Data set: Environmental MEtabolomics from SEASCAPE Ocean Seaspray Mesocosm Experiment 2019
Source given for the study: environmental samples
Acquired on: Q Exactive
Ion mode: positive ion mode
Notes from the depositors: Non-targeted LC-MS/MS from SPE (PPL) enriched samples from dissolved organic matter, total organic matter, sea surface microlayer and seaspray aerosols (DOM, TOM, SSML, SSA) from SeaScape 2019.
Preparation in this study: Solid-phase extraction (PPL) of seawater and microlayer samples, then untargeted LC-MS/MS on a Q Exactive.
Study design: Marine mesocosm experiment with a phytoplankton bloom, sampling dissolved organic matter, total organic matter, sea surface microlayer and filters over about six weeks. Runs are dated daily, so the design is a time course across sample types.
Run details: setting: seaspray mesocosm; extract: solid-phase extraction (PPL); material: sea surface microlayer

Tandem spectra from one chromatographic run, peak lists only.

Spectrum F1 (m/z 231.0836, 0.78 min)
m/z 231.0836;100% | 173.0785;2% | 186.1121;1% | 202.1221;1% | 203.1182;1% | 213.1252;1% | 71.0489;1% | 72.0808;1% | 214.1228;1% | 213.0675;1%.

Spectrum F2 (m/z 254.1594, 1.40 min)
m/z 236.1642;100% | 236.0912;43% | 208.0962;28% | 168.1388;24% | 236.0542;24% | 223.1248;21% | 107.8804;15% | 110.0699;15% | 173.8560;14% | 156.0927;14% | 238.7368;14% | 219.2093;13% | 57.9503;12% | 59.9774;12%.

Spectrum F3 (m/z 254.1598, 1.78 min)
m/z 208.0975;100% | 236.0908;65% | 208.0610;46% | 125.8709;40% | 236.1259;38% | 66.0482;37% | 163.0963;36% | 163.9922;34%.

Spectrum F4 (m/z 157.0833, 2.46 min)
m/z 157.0833;100% | 129.0690;7% | 126.9547;6% | 144.9654;6% | 142.0770;5% | 133.9494;5% | 115.9635;4% | 151.9593;4% | 133.9737;4% | 97.0283;3% | 63.9455;2% | 70.9271;2% | 123.9647;2% | 99.0073;2% | 102.0208;2% | 149.9832;2% | 72.9532;2% | 113.0227;2%.

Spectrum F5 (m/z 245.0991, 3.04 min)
m/z 245.0991;100% | 86.0960;13% | 227.0792;3% | 199.0747;3% | 203.1060;2% | 227.1070;2% | 171.0787;2% | 199.1099;2% | 74.9638;1% | 87.9347;1% | 111.0708;1% | 52.0761;1% | 167.0035;1% | 199.0580;1% | 161.9252;1% | 106.1369;1%.

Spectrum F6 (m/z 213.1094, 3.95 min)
m/z 213.1087;100% | 185.0948;3% | 119.0590;3% | 120.0627;2% | 177.0903;2% | 171.0634;2% | 195.0783;2% | 196.0944;2% | 157.1009;2% | 196.1680;1% | 62.9561;1% | 185.0197;1% | 185.0575;1% | 89.8910;1% | 51.9528;1%.

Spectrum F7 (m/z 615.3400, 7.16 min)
m/z 615.3452;100% | 557.6118;1%.

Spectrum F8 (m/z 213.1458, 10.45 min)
m/z 213.1455;100% | 185.0963;2% | 153.0910;2% | 157.1008;2% | 171.1168;2% | 198.1033;1% | 143.0851;1% | 135.0799;1% | 181.0859;1% | 125.8761;1% | 96.0172;1% | 108.1061;1% | 105.9392;1%.

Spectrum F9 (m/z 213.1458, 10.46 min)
m/z 213.1456;100% | 157.1015;2% | 185.0958;1% | 171.1172;1% | 153.0907;1% | 198.1039;1% | 135.0803;1% | 143.0857;1% | 167.0845;1% | 169.1000;1% | 185.0604;1% | 79.8959;1% | 117.8900;1%.

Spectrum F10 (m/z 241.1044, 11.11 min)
m/z 241.1046;100% | 213.1275;6% | 195.1156;6% | 213.0903;5% | 183.1165;4% | 107.0853;4% | 177.7874;4% | 205.8575;3% | 93.0696;3% | 150.0042;3% | 146.9725;3% | 140.0983;3% | 128.8660;3% | 69.9136;3%.

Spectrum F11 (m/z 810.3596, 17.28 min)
m/z 234.1121;100% | 173.0958;40% | 290.1380;12% | 135.0802;10% | 161.0960;10% | 483.2117;6% | 147.0799;6% | 156.0654;4% | 246.1110;3% | 100.0389;3% | 155.0852;3% | 250.1057;3% | 145.1005;2% | 130.0501;2% | 145.0647;1% | 107.0493;1% | 133.0649;1%.

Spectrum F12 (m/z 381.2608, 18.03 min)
m/z 321.2397;100% | 381.2606;97% | 281.3413;6% | 258.1640;6% | 254.2727;6% | 113.0647;6% | 131.9066;5% | 121.1170;5% | 326.3194;5% | 96.8977;5% | 160.0660;5% | 127.0659;5% | 59.0492;5% | 51.0002;5% | 54.9150;5%.

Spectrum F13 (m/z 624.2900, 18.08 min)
m/z 526.3105;100% | 508.3001;33% | 156.1017;19% | 452.2723;10% | 434.2625;10% | 490.2891;8% | 624.2856;5% | 147.1163;3% | 606.2801;3% | 110.0960;3% | 138.0909;3% | 416.2519;2% | 488.3341;2% | 524.3159;2% | 119.0855;2% | 157.1044;2% | 452.3171;1% | 522.3358;1%.

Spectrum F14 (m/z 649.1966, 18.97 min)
m/z 487.3235;100% | 429.2823;22% | 649.2009;13% | 139.0726;12% | 271.1508;10% | 155.0678;8% | 213.1089;7% | 485.3080;7% | 371.2396;6% | 465.2569;6% | 557.1915;6% | 591.4008;5% | 315.1000;5% | 521.2842;5% | 387.2359;5% | 255.1542;4% | 532.1757;3% | 256.2561;3%.

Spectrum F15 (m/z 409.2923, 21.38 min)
m/z 349.2703;100% | 409.2916;100% | 377.7963;8% | 197.8276;8% | 187.1884;7% | 376.1783;7% | 318.0551;6% | 150.1062;6% | 299.6969;6% | 141.8578;6% | 321.2768;6% | 69.0591;6% | 63.0840;6% | 305.0512;6% | 93.8624;5% | 150.8117;5% | 73.0072;5%.

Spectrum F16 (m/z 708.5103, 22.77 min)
m/z 495.2654;100% | 439.2030;40% | 551.3273;23% | 383.1407;6% | 325.1858;3% | 618.4526;2% | 325.9415;2% | 623.7798;2% | 277.0923;2% | 90.9775;1% | 71.0583;1%.

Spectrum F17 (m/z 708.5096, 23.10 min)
m/z 495.2647;100% | 439.2015;34% | 551.3285;19% | 383.1404;6% | 329.0849;4% | 327.0797;3% | 328.0809;3% | 607.3959;2% | 454.9415;2% | 248.8546;2% | 123.0280;2% | 524.8152;2% | 61.9905;2% | 185.0172;2% | 610.1255;2% | 580.3842;2% | 437.2570;2% | 346.6683;2%.

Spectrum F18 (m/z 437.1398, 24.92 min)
m/z 233.0831;100% | 246.0910;81% | 432.1339;62% | 334.1671;58% | 191.0362;53% | 232.0758;50% | 207.0311;38% | 414.1234;31% | 205.0517;25% | 247.0984;24% | 219.0674;21% | 273.1162;18% | 274.1224;17% | 249.0781;16% | 311.1514;16% | 409.1185;15% | 217.0520;14% | 208.0398;14%.
